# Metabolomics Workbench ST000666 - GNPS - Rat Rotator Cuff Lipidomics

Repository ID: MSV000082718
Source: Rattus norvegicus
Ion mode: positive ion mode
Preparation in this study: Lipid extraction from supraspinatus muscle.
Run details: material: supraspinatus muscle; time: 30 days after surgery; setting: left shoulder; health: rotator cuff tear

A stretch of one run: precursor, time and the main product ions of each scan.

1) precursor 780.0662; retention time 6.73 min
762.5923|100
765.5992|56
184.0738|25
765.5485|13
385.2752|13
185.0751|9
764.6000|8
186.0793|7
387.2777|5
386.2764|5
764.5612|5
624.5275|4
478.3300|4

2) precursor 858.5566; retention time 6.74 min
810.6046|100
184.0741|29

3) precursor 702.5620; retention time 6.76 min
609.5265|100
561.5231|44
338.2785|20
339.2816|12
337.2750|11
365.2659|9
364.2623|7
279.2692|6
366.2704|4
313.2745|4

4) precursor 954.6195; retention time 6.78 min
760.5876|100
835.6078|85
184.0744|52
954.6193|26
185.0781|8

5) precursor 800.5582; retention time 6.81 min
184.0732|100
786.6042|56
385.2744|4

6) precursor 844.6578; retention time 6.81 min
786.6023|100
834.6030|86
184.0733|43
844.6546|16

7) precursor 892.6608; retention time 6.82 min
786.6016|100
834.6017|45
856.5840|20
844.6579|12
184.0727|5

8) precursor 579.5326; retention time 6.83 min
264.2697|100
520.5112|81
579.5326|40
252.2698|11
502.5047|11
282.2801|11
538.5172|9
538.1672|8
301.0663|5

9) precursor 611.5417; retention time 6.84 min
579.5347|100
520.5139|95
264.2707|85
282.2783|15
502.4966|15
299.0608|7

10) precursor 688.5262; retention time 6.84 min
688.5354|100
520.5093|86
579.5395|60
264.2694|52
325.2788|30
611.5446|28
579.5206|24
299.2584|24
311.2591|21
390.2780|21
301.0564|20
313.2707|16
364.2609|13
611.5747|10
656.5201|9
538.1697|8
339.2866|8
378.2794|8
282.2794|7
252.2688|7
337.2656|7
243.2271|7

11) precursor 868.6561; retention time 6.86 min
810.6036|100
814.6147|32
184.0727|20
860.6161|16
868.6542|15
814.5412|6

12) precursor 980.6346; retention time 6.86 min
810.6031|100
786.6019|69
184.0730|22
980.6311|19
868.6573|13
814.6155|13
860.6165|6

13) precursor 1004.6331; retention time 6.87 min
810.6014|100
786.6045|87
980.6368|16
184.0731|15
1004.6373|11
814.6207|6
868.6578|5

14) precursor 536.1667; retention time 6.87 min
536.1635|100
281.0507|79
299.0628|61
519.1423|46
503.1056|33
344.9735|27
415.0496|26
149.0427|23
147.0665|20
326.9669|20
149.0556|7
73.0518|5
359.0283|3

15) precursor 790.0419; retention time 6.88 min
184.0743|100
185.0771|35
186.0785|22
787.1122|5

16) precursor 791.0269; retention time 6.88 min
184.0738|100
185.0765|42
186.0784|36
187.0819|7

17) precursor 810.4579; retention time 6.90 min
184.0739|100
808.0389|16
524.3720|5

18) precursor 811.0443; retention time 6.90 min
184.0739|100
808.0401|8

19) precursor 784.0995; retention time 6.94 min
776.5880|100
184.0737|25
387.2893|16
635.5396|9
718.5770|7
390.2781|6

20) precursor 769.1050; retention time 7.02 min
627.5351|100
341.3065|15

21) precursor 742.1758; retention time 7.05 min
676.5279|100
313.2756|55
364.2611|22
706.5518|20
653.5522|19
535.5098|14
565.5269|11
184.0742|7
616.1724|5
285.2505|5
361.2722|5
385.2743|4
706.5964|4
279.2755|4

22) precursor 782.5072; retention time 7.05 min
627.5359|100
184.0738|62
676.5258|20
641.5520|18
341.3057|9
313.2752|5
780.1011|5
739.4605|4

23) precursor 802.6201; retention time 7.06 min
787.6061|100
802.6201|94
744.5888|74
184.0741|72
603.5352|18
185.0772|12

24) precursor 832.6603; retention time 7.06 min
802.6245|100
744.5884|93
774.6019|85
787.6058|50
184.0735|35
603.5359|34
773.5154|11
649.5195|8
802.5210|4

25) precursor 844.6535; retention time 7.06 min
786.6025|100
844.6422|28
184.0736|13
832.5847|7
774.5975|5

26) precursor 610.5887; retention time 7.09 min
610.5887|100
264.2703|72
59.0638|28
534.5247|27
282.2809|10
252.2702|8
516.5115|4
552.5380|3

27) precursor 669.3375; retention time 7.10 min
635.5405|100
610.5859|87
307.3029|16
534.5281|10
669.3418|8
264.2672|7
633.5297|5

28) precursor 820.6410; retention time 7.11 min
806.5743|100
665.5517|75
184.0734|57
732.5800|12
762.5983|10
679.5715|10
185.0764|5
591.5403|5
748.6165|4

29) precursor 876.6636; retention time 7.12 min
824.6201|100
848.6179|78
184.0727|19
818.6119|15
820.6202|7
876.6609|4

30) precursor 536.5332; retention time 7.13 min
536.5305|100
264.2690|66
265.2713|37
516.5129|24
266.2750|18
518.5192|8
283.2822|4
284.2871|4
253.2722|4
282.2797|3

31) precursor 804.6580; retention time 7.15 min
800.6167|100
746.6037|62
184.0731|33
800.5389|8
635.5400|7
757.5020|4

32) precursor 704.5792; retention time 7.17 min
563.5405|100
561.5248|23
340.2935|19
313.2726|13
314.2759|12
341.2960|11
339.2904|11
365.2651|8
315.2809|7
391.2803|7
364.2622|6
392.2832|5
366.2683|4
390.2789|4

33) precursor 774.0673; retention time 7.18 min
629.5515|100
770.5989|61
184.0731|22

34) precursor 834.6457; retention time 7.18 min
798.5432|100
776.5607|73
755.4991|30
385.2736|19
657.5198|12
392.2923|11
184.0729|9
635.5416|8

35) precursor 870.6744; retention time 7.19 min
812.6183|100
834.6086|38
870.6723|20
776.5565|16
184.0729|15
798.5435|7
385.2748|5

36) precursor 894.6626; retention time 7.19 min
812.6182|100
836.6165|26
870.6692|17
184.0734|10
834.6048|9
894.6668|8

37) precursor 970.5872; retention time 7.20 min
812.6166|100
776.5569|82
970.5878|81
836.6184|74
385.2729|20
894.6597|19
870.6692|15
195.0351|14
392.2911|14
635.5451|8
834.6125|6
796.6970|6
184.0730|5

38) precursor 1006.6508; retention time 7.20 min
812.6179|100
776.5626|48
970.5901|46
1006.6481|23
836.6208|20
385.2726|14
184.0730|11
392.2917|7
635.5499|6
894.6560|6
195.0355|4

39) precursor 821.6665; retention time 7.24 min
763.6055|100
184.0731|23
802.6207|15
762.6024|10

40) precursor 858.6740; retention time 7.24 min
763.6063|100
800.6186|94
821.6287|79
184.0729|33
858.6702|12
762.6010|8

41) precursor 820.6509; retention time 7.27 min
762.6021|100
184.0733|29
811.6698|13

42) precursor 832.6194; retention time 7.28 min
762.6025|100
820.6241|72
184.0729|30

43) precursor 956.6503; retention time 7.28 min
762.6036|100
832.6031|28
184.0731|12
820.6292|11

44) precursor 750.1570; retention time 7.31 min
579.5364|100
742.5393|50
720.5535|16
601.5192|6
699.4951|5

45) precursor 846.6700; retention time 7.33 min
788.6172|100
846.6703|23
184.0740|15
790.6260|7

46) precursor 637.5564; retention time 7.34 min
579.5355|100
637.5563|79
523.4714|17
307.3009|9
285.2458|8
313.2758|7
510.3009|6

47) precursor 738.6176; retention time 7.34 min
637.5568|100
579.5375|69
613.5724|13
307.2999|12
523.4770|10
313.2735|7
285.2461|6
510.3040|5
264.2683|5

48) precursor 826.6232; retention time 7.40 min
655.5660|100
826.6298|95
796.5894|52
184.0732|15
767.5007|6

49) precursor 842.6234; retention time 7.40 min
826.6281|100
655.5664|17
184.0726|10
796.5941|8
784.5857|8
767.5005|7

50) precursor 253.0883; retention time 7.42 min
195.0365|100
59.0638|36
116.9691|32
253.0896|7
237.0841|6

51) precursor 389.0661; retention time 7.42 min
195.0366|100
371.0558|16
116.9684|11
313.2752|10
389.0657|4

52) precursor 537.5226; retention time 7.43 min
264.2693|100
537.5269|60
195.0361|56
530.5302|46
371.0545|18
389.0640|8
313.2778|4

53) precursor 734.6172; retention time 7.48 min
716.5596|100
184.0733|88
339.2892|66
684.5579|36
537.5242|26
593.5481|20
313.2749|19
555.5337|19
378.2794|17
325.2734|15
575.5385|12
667.5322|8
616.1744|8
392.2931|8
385.2737|6
649.5121|5
389.3066|4

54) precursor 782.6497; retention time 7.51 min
773.6533|100
184.0735|81
632.5693|30
764.6428|14
641.5768|6
773.5676|6
723.4916|4
599.5046|4

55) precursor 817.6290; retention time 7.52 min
808.5885|100
799.6652|26
790.6569|18
184.0732|15
759.5720|11
749.5123|9
628.6065|9
625.5210|5
792.5895|5
667.5665|4

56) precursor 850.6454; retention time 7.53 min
830.6495|100
830.5656|15
792.5899|12
808.5894|5
817.6445|5
184.0725|4

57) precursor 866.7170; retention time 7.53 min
850.6363|100
830.6512|89
866.7219|88
184.0728|39
792.5973|36
808.5912|33
790.6595|18
830.5569|16
850.5587|12
808.6671|7
387.2915|6
185.0769|6
651.5441|6
628.6071|6
850.7929|5
817.6249|5
784.5803|5
651.5749|4
790.5004|4

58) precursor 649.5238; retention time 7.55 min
639.4972|100
615.4980|67
638.6065|24
639.6117|19
649.5253|11
283.2642|5

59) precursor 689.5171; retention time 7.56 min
495.2678|100
663.4555|88
551.3297|81
607.3925|77
439.2048|30
689.5150|14
383.1418|8

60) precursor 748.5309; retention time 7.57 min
721.5077|100
184.0730|14
